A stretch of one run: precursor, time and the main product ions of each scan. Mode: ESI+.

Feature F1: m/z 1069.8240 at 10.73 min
95.085,2
365.266,6
477.355,4
671.523,11
672.527,2
683.556,2
689.533,8
690.536,2
727.548,49
728.552,13
745.557,3
857.646,2
939.730,2
1069.825,100

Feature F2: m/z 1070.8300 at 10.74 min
365.267,7
477.355,5
478.360,2
671.523,13
672.527,7
683.558,2
689.533,9
690.536,5
727.548,51
728.552,35
729.557,6
745.559,3
858.647,2
1070.829,100

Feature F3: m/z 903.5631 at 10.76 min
459.218,23
460.225,100
461.230,30
473.234,13
492.252,61
493.256,12
505.221,30
519.239,58
520.245,30
533.255,19
547.271,23
593.276,15
606.284,16
635.286,23

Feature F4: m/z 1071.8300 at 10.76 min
365.266,6
366.270,3
477.356,5
478.358,4
671.521,8
672.525,14
673.528,5
689.532,4
690.536,9
727.548,27
728.551,65
729.555,26
730.562,4
1071.832,100

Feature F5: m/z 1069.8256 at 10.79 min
95.085,2
365.266,5
477.355,4
671.522,13
672.523,2
683.557,2
689.532,7
690.534,2
699.554,2
727.548,56
728.551,14
857.646,2
939.725,2
1069.825,100

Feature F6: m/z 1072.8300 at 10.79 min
95.086,5
365.265,7
366.270,5
478.358,6
671.521,5
672.526,14
673.529,16
690.536,7
691.539,7
727.548,15
728.551,54
729.555,67
730.558,22
1072.834,100

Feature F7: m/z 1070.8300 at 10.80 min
95.085,2
365.266,7
477.355,6
671.522,14
672.525,9
689.533,8
690.536,5
727.548,60
728.552,40
729.557,6
857.651,2
939.724,2
940.730,2
1070.829,100

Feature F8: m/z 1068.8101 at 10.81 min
81.069,2
95.085,3
365.266,10
477.355,7
671.522,19
683.556,4
689.533,12
699.553,3
727.548,100
728.552,3
857.646,4
939.725,4
1068.814,2

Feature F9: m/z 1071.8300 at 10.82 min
365.266,7
366.269,4
477.354,5
478.358,5
671.522,8
672.525,16
673.528,5
689.532,5
690.535,9
727.548,33
728.551,78
729.554,31
730.560,4
1071.831,100

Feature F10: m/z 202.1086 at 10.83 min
79.030,4
93.045,4
95.061,3
114.956,2
119.060,3
120.056,14
121.064,4
134.071,3
161.082,100
162.086,5
175.098,2
179.093,5
202.109,11

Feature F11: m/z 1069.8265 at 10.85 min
95.085,2
365.266,6
477.355,5
671.523,11
672.526,2
683.560,2
689.533,7
690.537,1
699.555,2
727.549,65
728.553,16
857.647,2
939.728,2
1069.826,100

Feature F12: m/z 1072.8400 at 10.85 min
95.085,4
365.266,6
366.269,5
478.360,5
672.526,12
673.528,13
690.537,6
691.539,8
727.549,15
728.553,54
729.556,71
730.558,21
941.732,4
1072.836,100

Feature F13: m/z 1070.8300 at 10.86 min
95.085,2
365.266,7
477.355,6
671.522,13
672.526,8
683.560,3
689.533,8
690.537,5
699.554,2
727.549,62
728.552,43
729.555,6
940.730,2
1070.829,100

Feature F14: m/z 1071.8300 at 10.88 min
365.266,7
366.270,4
671.522,7
672.525,14
673.529,4
689.533,5
690.536,9
691.539,3
727.548,31
728.551,73
729.555,29
730.561,4
940.730,3
1071.832,100

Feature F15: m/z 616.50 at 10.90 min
57.071,48
69.071,40
71.086,87
73.921,46
95.086,100
109.102,45
143.901,42
239.047,39
307.999,39
313.272,74
317.068,47
337.276,59

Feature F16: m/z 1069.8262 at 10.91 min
81.069,1
95.085,1
365.266,7
477.355,2
671.522,12
672.526,2
683.559,2
689.533,8
690.538,2
699.553,2
727.548,55
728.552,13
939.725,3
1069.825,100

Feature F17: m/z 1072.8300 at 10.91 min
95.086,5
365.267,8
366.268,6
671.522,4
672.527,10
673.529,13
690.535,9
691.540,10
727.547,13
728.552,48
729.555,66
730.558,19
941.727,4
1072.835,100

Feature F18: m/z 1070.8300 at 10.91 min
81.069,2
365.266,7
366.271,2
671.523,12
672.527,7
683.560,2
689.534,8
690.536,4
699.553,2
727.549,53
728.552,36
729.557,5
940.730,2
1070.829,100

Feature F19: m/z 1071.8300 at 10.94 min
365.266,8
366.269,5
671.523,6
672.525,13
673.527,5
689.535,4
690.535,9
691.537,4
727.548,24
728.551,60
729.554,26
730.559,4
940.733,3
1071.832,100

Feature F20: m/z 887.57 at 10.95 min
459.218,48
473.234,36
487.251,20
515.247,23
517.261,17
533.255,72
547.274,20
575.265,42
593.276,77
594.278,18
809.536,21
827.547,100
828.552,43
887.569,82

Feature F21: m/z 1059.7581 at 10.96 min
95.086,3
477.354,4
643.491,9
661.504,5
671.524,5
699.517,42
700.520,10
727.548,14
728.549,3
1023.784,100
1024.786,39
1059.772,4

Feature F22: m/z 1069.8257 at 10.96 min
95.085,2
365.266,7
477.355,2
671.522,13
672.525,3
683.558,2
689.532,8
690.537,2
699.555,2
727.548,58
728.552,13
857.647,2
939.724,3
1069.826,100

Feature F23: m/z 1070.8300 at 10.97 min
95.085,3
365.266,8
366.270,2
477.356,3
671.522,14
672.525,8
683.559,2
689.534,8
690.535,4
699.553,2
727.548,58
728.552,42
729.557,7
1070.829,100

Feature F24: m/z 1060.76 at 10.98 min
95.086,4
365.266,7
643.491,12
644.495,5
661.501,6
671.522,6
699.518,44
700.522,26
727.548,22
728.554,11
899.693,7
1023.785,100
1024.787,99
1025.789,18

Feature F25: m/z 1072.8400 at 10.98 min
365.267,8
366.270,7
478.360,4
671.524,5
672.527,14
673.530,15
690.537,7
691.539,10
727.549,15
728.552,58
729.556,74
730.559,25
941.734,4
1072.836,100

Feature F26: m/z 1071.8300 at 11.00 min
365.266,8
366.270,5
671.522,9
672.526,16
673.529,6
689.533,5
690.536,10
691.539,4
727.548,33
728.552,83
729.555,33
730.562,5
940.729,4
1071.832,100

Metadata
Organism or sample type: Euphorbiaceae
Instrument: Q-Exactive Plus
Preparation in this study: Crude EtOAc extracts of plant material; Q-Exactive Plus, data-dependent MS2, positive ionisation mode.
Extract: ethyl acetate
Method: Q-Exactive Plus, ddMS2, positive mode
Setting: New Caledonia
Material: plant crude extract
Project: New Caledonian Euphorbiaceae part1
